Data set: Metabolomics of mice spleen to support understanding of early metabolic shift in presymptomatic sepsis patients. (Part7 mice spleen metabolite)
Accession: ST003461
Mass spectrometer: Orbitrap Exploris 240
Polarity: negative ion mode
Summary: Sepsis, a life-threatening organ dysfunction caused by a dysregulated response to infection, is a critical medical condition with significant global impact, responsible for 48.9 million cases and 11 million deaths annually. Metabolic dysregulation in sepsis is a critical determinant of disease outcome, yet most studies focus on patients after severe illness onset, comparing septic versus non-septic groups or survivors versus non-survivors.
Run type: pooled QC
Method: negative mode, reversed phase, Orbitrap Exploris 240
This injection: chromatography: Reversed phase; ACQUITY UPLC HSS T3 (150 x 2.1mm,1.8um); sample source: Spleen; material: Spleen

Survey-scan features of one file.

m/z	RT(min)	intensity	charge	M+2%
376.073	6.85	1.5e5	-	-
393.125	6.85	1.4e5	-	-
435.056	6.85	1.3e5	-	-
563.194	6.85	1.2e5	-	-
523.011	6.85	1.2e5	-	-
405.023	6.85	1.2e5	-	-
230.140	6.85	1.1e5	-	-
490.065	6.85	1.0e5	-	-
362.133	6.85	9.7e4	-	-
369.049	6.85	9.7e4	-	-
410.054	6.85	9.2e4	-	-
513.056	6.85	9.2e4	-	-
381.076	6.85	8.8e4	-	-
321.163	6.85	8.4e4	-	-
590.999	6.85	8.1e4	-	-
407.114	6.85	7.8e4	-	-
426.035	6.85	6.5e4	-	-
390.058	6.85	6.4e4	-	-
303.152	6.85	6.2e4	-	-
594.331	6.85	6.1e4	-	-
335.115	6.85	5.9e4	-	-
349.868	6.85	5.7e4	-	-
658.987	6.85	5.7e4	-	-
614.239	6.86	4.4e5	1	36
300.193	6.86	3.8e5	-	-
637.245	6.86	2.4e5	1	-
578.263	6.86	2.0e5	1	-
357.214	6.86	1.9e5	1	-
856.426	6.86	1.8e5	-	-
673.314	6.86	1.4e5	-	-
570.221	6.86	1.2e5	-	-
498.341	6.86	1.2e5	-	-
578.356	6.86	9.6e4	-	-
474.239	6.86	7.9e4	-	-
414.186	6.86	7.9e4	-	-
236.979	6.86	7.4e4	-	-
311.943	6.86	7.2e4	-	-
692.256	6.87	5.1e5	1	11
641.258	6.87	3.7e5	1	-
340.224	6.87	2.2e5	1	-
937.459	6.87	2.2e5	1	-
723.186	6.87	8.3e4	-	-
301.914	6.87	7.3e4	-	-
713.156	6.87	7.2e4	-	-
357.948	6.87	7.1e4	-	-
328.995	6.87	6.2e4	-	-
454.217	6.87	5.6e4	-	-
172.098	6.88	7.5e4	-	-
350.151	6.89	1.8e5	-	-
673.819	6.89	1.4e5	2	-
362.209	6.89	1.3e5	-	-
844.445	6.89	1.1e5	2	-
371.230	6.89	9.1e4	-	-
151.884	6.89	6.5e4	-	-
545.252	6.90	4.0e5	1	-
357.128	6.90	2.7e5	1	-
289.141	6.90	2.1e5	-	-
243.135	6.90	1.2e5	-	-
207.837	6.90	6.5e4	-	-
562.268	6.91	4.0e5	1	-
488.066	6.91	6.8e4	-	-
456.063	6.93	2.5e5	1	-
446.034	6.93	1.4e5	-	-
372.214	6.93	1.1e5	1	-
379.128	6.93	6.5e4	-	-
411.065	6.93	6.1e4	-	-
100.934	6.94	3.8e5	-	-
430.160	6.94	1.4e5	-	-
461.089	6.94	1.3e5	-	-
348.193	6.94	1.2e5	-	-
358.198	6.94	1.1e5	1	47
723.336	6.94	1.0e5	1	-
253.919	6.94	9.7e4	-	-
384.154	6.94	7.9e4	-	-
416.092	6.94	7.4e4	-	-
791.324	6.94	6.9e4	-	-
713.308	6.94	5.9e4	-	-
274.166	6.95	8.5e4	-	-
344.219	6.95	8.3e4	-	-
740.326	6.95	5.4e4	-	-
748.847	6.96	3.2e5	2	-
384.175	6.96	1.8e5	-	-
333.178	6.96	1.1e5	-	-
827.882	6.96	6.9e4	2	-
378.203	6.96	6.7e4	-	-
306.159	6.96	6.6e4	-	-
427.257	6.96	6.4e4	-	-
514.325	6.97	6.5e4	-	-
494.155	6.97	6.2e4	-	-
819.324	6.97	5.8e4	2	-
449.254	6.98	5.2e5	1	30
476.273	6.98	4.0e5	-	-
459.283	6.98	3.8e5	-	-
413.277	6.98	3.1e5	-	-
272.162	6.98	2.7e5	-	-
386.155	6.98	2.4e5	-	-
472.260	6.98	1.4e5	-	-
359.089	6.98	8.8e4	-	-
390.019	6.98	6.8e4	-	-
211.109	6.98	6.8e4	-	-
588.344	6.99	4.7e5	-	-
756.524	6.99	1.9e5	-	-
498.330	6.99	1.6e5	-	-
612.322	6.99	7.2e4	-	-
318.193	6.99	5.5e4	-	-
102.949	7.00	3.9e5	-	-
171.066	7.00	3.8e5	-	-
410.227	7.00	3.4e5	1	-
478.215	7.00	2.6e5	-	-
442.164	7.00	2.3e5	-	-
401.223	7.00	1.8e5	-	-
468.113	7.00	1.8e5	-	-
441.157	7.00	1.7e5	-	-
478.142	7.00	1.6e5	-	-
432.136	7.00	1.5e5	-	-
334.177	7.00	1.3e5	-	-
431.128	7.00	1.2e5	-	-
92.920	7.00	1.2e5	-	-
488.170	7.00	1.1e5	-	-
510.152	7.00	1.1e5	-	-
470.110	7.00	1.1e5	-	-
427.218	7.00	1.0e5	-	-
396.159	7.00	1.0e5	1	72
199.044	7.00	9.8e4	-	-
556.158	7.00	9.2e4	-	-
437.163	7.00	8.6e4	-	-
739.405	7.00	8.3e4	-	-
394.902	7.00	8.1e4	-	-
203.082	7.00	7.9e4	-	-
491.119	7.00	7.9e4	-	-
506.230	7.00	7.5e4	-	-
487.162	7.00	6.8e4	-	-
395.151	7.00	6.8e4	-	-
196.025	7.00	6.5e4	-	-
173.082	7.01	5.2e5	-	-
872.956	7.01	3.7e5	2	-
350.151	7.01	2.3e5	-	-
127.076	7.01	7.8e4	-	-
103.040	7.01	7.8e4	-	-
163.040	7.01	5.4e4	-	-
244.985	7.02	2.7e5	-	-
180.989	7.02	1.3e5	-	-
376.224	7.04	2.3e5	1	-
734.850	7.04	1.2e5	2	-
458.213	7.04	9.5e4	-	-
490.217	7.04	7.6e4	-	-
303.102	7.04	5.9e4	-	-
137.024	7.04	5.6e4	-	-
274.112	7.05	1.8e5	-	-
591.208	7.05	8.9e4	-	-
374.211	7.05	8.4e4	-	-
477.214	7.05	6.5e4	-	-
557.331	7.06	2.1e5	1	-
157.087	7.06	6.8e4	-	-
273.146	7.06	6.7e4	-	-
487.306	7.07	7.0e4	-	-
879.964	7.08	5.6e4	2	-
217.108	7.08	5.5e4	-	-
441.308	7.09	3.6e5	1	-
100.934	7.09	2.9e5	-	-
596.292	7.09	1.8e5	-	-
545.295	7.09	1.1e5	-	-
555.301	7.09	1.0e5	-	-
470.249	7.09	8.7e4	-	-
255.088	7.09	8.5e4	-	-
518.276	7.09	8.3e4	-	-
528.305	7.09	7.4e4	-	-
182.989	7.09	7.0e4	-	-
541.284	7.09	6.6e4	1	-
356.255	7.10	2.3e5	1	-
230.986	7.10	1.4e5	-	-
690.276	7.10	1.2e5	1	-
576.283	7.10	6.9e4	-	-
639.279	7.10	6.0e4	1	-
227.093	7.11	2.2e5	-	-
702.348	7.11	2.0e5	1	-
261.134	7.11	2.0e5	-	-
271.166	7.11	1.5e5	-	-
776.894	7.11	8.6e4	2	-
378.216	7.12	5.9e4	-	-
388.245	7.13	7.3e4	-	-
571.329	7.17	5.2e5	1	-
372.214	7.17	2.7e5	1	-
486.207	7.17	1.8e5	-	-
376.224	7.18	1.6e5	-	-
239.093	7.19	3.0e5	-	-
398.191	7.19	8.3e4	-	-
441.309	7.19	6.2e4	-	-
250.884	7.19	5.8e4	-	-
195.103	7.19	5.7e4	-	-
100.934	7.20	3.2e5	-	-
203.886	7.20	6.4e4	-	-
215.868	7.21	3.4e5	-	-
125.873	7.21	3.3e5	-	-
211.918	7.21	2.7e5	-	-
217.866	7.21	2.1e5	-	-
155.874	7.21	1.8e5	-	-
234.924	7.21	8.1e4	-	-
207.837	7.21	7.6e4	-	-
224.896	7.21	7.0e4	-	-
205.840	7.21	6.4e4	-	-
248.903	7.21	6.3e4	-	-
127.870	7.22	2.1e5	-	-
227.894	7.22	2.0e5	-	-
167.928	7.22	1.4e5	-	-
197.890	7.22	1.0e5	-	-
123.902	7.22	7.8e4	-	-
137.899	7.23	2.1e5	-	-
243.890	7.23	9.7e4	-	-
201.889	7.23	7.8e4	-	-
148.879	7.23	5.8e4	-	-
211.098	7.24	2.3e5	-	-
193.877	7.24	1.8e5	-	-
183.005	7.24	1.7e5	-	-
195.874	7.24	7.4e4	-	-
167.108	7.24	6.1e4	-	-
185.082	7.26	1.1e5	-	-
390.240	7.26	9.8e4	-	-
299.935	7.27	5.2e5	-	-
100.934	7.27	4.9e5	-	-
301.932	7.27	1.8e5	-	-
281.010	7.27	9.4e4	-	-
725.408	7.27	7.9e4	-	-
249.032	7.27	7.7e4	-	-
322.941	7.27	7.5e4	-	-
289.906	7.27	7.3e4	-	-
307.968	7.27	6.5e4	-	-
243.124	7.27	6.1e4	-	-
241.039	7.29	3.5e5	-	-
329.927	7.29	2.9e5	-	-
224.027	7.29	1.4e5	-	-
482.056	7.29	1.4e5	-	-
125.097	7.29	1.3e5	-	-
331.924	7.29	1.2e5	-	-
225.025	7.29	1.2e5	-	-
209.079	7.29	1.0e5	-	-
332.020	7.29	6.6e4	-	-
299.096	7.29	6.2e4	-	-
287.022	7.29	6.2e4	-	-
352.933	7.29	5.8e4	-	-
287.044	7.29	5.6e4	-	-
242.038	7.29	5.6e4	-	-
287.107	7.30	1.5e5	-	-
241.119	7.30	1.0e5	-	-
202.091	7.31	6.6e4	-	-
348.051	7.32	1.2e5	-	-
338.023	7.32	1.0e5	-	-
402.261	7.33	3.5e5	1	-
356.255	7.33	3.1e5	1	-
392.232	7.33	2.4e5	-	-
470.249	7.33	1.8e5	-	-
394.229	7.33	6.1e4	-	-
145.087	7.34	7.3e4	-	-
332.183	7.35	1.4e5	-	-
303.145	7.35	6.4e4	-	-
214.145	7.37	2.3e5	-	-
286.177	7.37	6.5e4	-	-
253.192	7.39	3.7e5	1	-
357.196	7.39	1.2e5	-	-
255.062	7.39	1.1e5	-	-
371.255	7.39	7.0e4	-	-
112.988	7.39	6.3e4	-	-
385.961	7.40	3.7e5	1	-
236.096	7.40	2.8e5	-	-
375.932	7.40	1.1e5	-	-
684.413	7.41	4.3e5	1	-
241.039	7.41	3.0e5	-	-
287.198	7.41	2.6e5	-	-
224.027	7.41	1.3e5	-	-
225.025	7.41	1.2e5	-	-
69.493	7.41	6.4e4	-	-
455.324	7.42	5.1e5	1	-
491.301	7.42	5.0e5	1	27
518.320	7.42	3.6e5	1	-
185.082	7.42	1.3e5	-	-
514.307	7.42	1.0e5	1	-
210.077	7.43	7.7e4	-	-
309.102	7.44	4.2e5	-	-
299.027	7.47	2.1e5	-	-
201.113	7.50	4.0e5	1	-
165.979	7.50	2.0e5	-	-
951.164	7.51	5.4e4	-	-
168.103	7.52	7.8e4	-	-
231.103	7.53	9.7e4	-	-
185.118	7.54	1.0e5	-	-
269.085	7.54	5.4e4	-	-
228.161	7.55	2.9e5	-	-
188.952	7.55	1.1e5	-	-
144.962	7.55	8.5e4	-	-
190.949	7.55	7.7e4	-	-
294.065	7.55	6.8e4	-	-
417.213	7.58	8.1e4	-	-
250.976	7.59	2.5e5	-	-
134.987	7.59	1.5e5	-	-
152.035	7.59	7.4e4	-	-
287.150	7.59	5.8e4	-	-
345.155	7.60	9.6e4	-	-
159.103	7.61	6.2e4	-	-
309.102	7.63	3.0e5	1	-
384.935	7.63	6.4e4	-	-
384.861	7.64	8.6e4	-	-
221.082	7.64	7.3e4	-	-
399.977	7.64	5.8e4	-	-
682.402	7.65	3.1e5	1	-
568.408	7.65	2.3e5	1	-
614.414	7.65	1.9e5	1	-
631.404	7.65	1.8e5	1	-
604.385	7.65	1.8e5	-	-
627.391	7.65	1.4e5	-	-
369.228	7.65	5.6e4	-	-
299.198	7.68	3.8e5	-	-
431.229	7.68	2.3e5	1	-
215.129	7.69	4.0e5	-	-
125.873	7.70	3.6e5	-	-
329.086	7.70	1.4e5	-	-
403.953	7.70	6.0e4	-	-
199.134	7.72	1.7e5	-	-
387.099	7.72	1.5e5	-	-
173.118	7.72	1.0e5	-	-
102.934	7.72	5.8e4	-	-
299.044	7.73	1.8e5	-	-
223.028	7.73	1.1e5	-	-
315.058	7.73	1.1e5	-	-
405.942	7.73	1.0e5	-	-
429.051	7.73	8.4e4	-	-
396.891	7.73	8.2e4	-	-
298.047	7.74	1.8e5	-	-
281.027	7.74	1.7e5	-	-
411.979	7.74	6.3e4	-	-
416.207	7.75	1.0e5	-	-
348.219	7.75	7.7e4	-	-
316.948	7.76	1.1e5	-	-
426.968	7.76	9.6e4	-	-
133.907	7.76	6.1e4	-	-
329.233	7.78	6.2e4	-	-
459.981	7.79	1.7e5	-	-
253.145	7.79	1.5e5	-	-
462.877	7.79	1.3e5	-	-
193.087	7.81	1.3e5	-	-
442.167	7.82	5.4e4	-	-
396.960	7.83	4.6e5	1	-
381.987	7.83	3.4e5	-	-
451.970	7.83	1.7e5	1	-
355.029	7.83	1.5e5	-	-
370.003	7.83	1.5e5	-	-
371.958	7.83	1.4e5	-	-
363.924	7.83	1.3e5	-	-
484.915	7.83	1.2e5	-	-
427.989	7.83	1.1e5	-	-
447.980	7.83	9.5e4	-	-
365.922	7.83	8.5e4	-	-
239.060	7.83	7.9e4	-	-
321.982	7.83	7.3e4	-	-
400.972	7.83	7.1e4	-	-
386.931	7.83	6.1e4	-	-
542.822	7.84	9.1e4	-	-
229.144	7.85	1.1e5	-	-
315.229	7.85	7.4e4	-	-
102.934	7.85	5.5e4	-	-
315.181	7.90	1.1e5	-	-
622.707	7.90	6.1e4	-	-
488.238	7.91	3.5e5	-	-
420.251	7.91	1.1e5	-	-
133.907	7.91	8.4e4	-	-
608.809	7.95	1.3e5	-	-
470.838	7.95	8.3e4	-	-
133.906	7.95	8.0e4	-	-
428.070	7.96	2.0e5	-	-
223.134	7.96	9.6e4	-	-
236.105	7.96	7.8e4	-	-
438.098	7.97	1.8e5	-	-
407.169	7.97	1.4e5	-	-
239.067	7.97	1.2e5	-	-
418.040	7.97	7.6e4	-	-
676.797	7.98	8.3e4	-	-
411.881	7.98	7.2e4	-	-
435.206	8.00	1.2e5	-	-
462.805	8.00	9.7e4	-	-
316.875	8.00	9.3e4	-	-
688.753	8.01	6.4e4	-	-
239.129	8.02	3.3e5	-	-
195.139	8.02	1.1e5	-	-
331.249	8.03	3.3e5	-	-
473.996	8.03	1.6e5	1	20
223.901	8.03	8.2e4	-	-
212.911	8.03	7.4e4	-	-
463.967	8.03	6.6e4	-	-
328.904	8.04	8.1e4	-	-
429.988	8.05	1.9e5	-	-
419.959	8.05	1.3e5	-	-
194.082	8.05	8.1e4	-	-
243.160	8.06	1.7e5	-	-
682.150	8.08	1.3e5	-	-
750.137	8.08	6.1e4	-	-
153.900	8.09	1.4e5	-	-
435.206	8.09	1.1e5	-	-
601.324	8.09	1.1e5	-	-
646.189	8.09	1.0e5	-	-
658.173	8.09	8.8e4	1	-
760.094	8.09	7.6e4	-	-
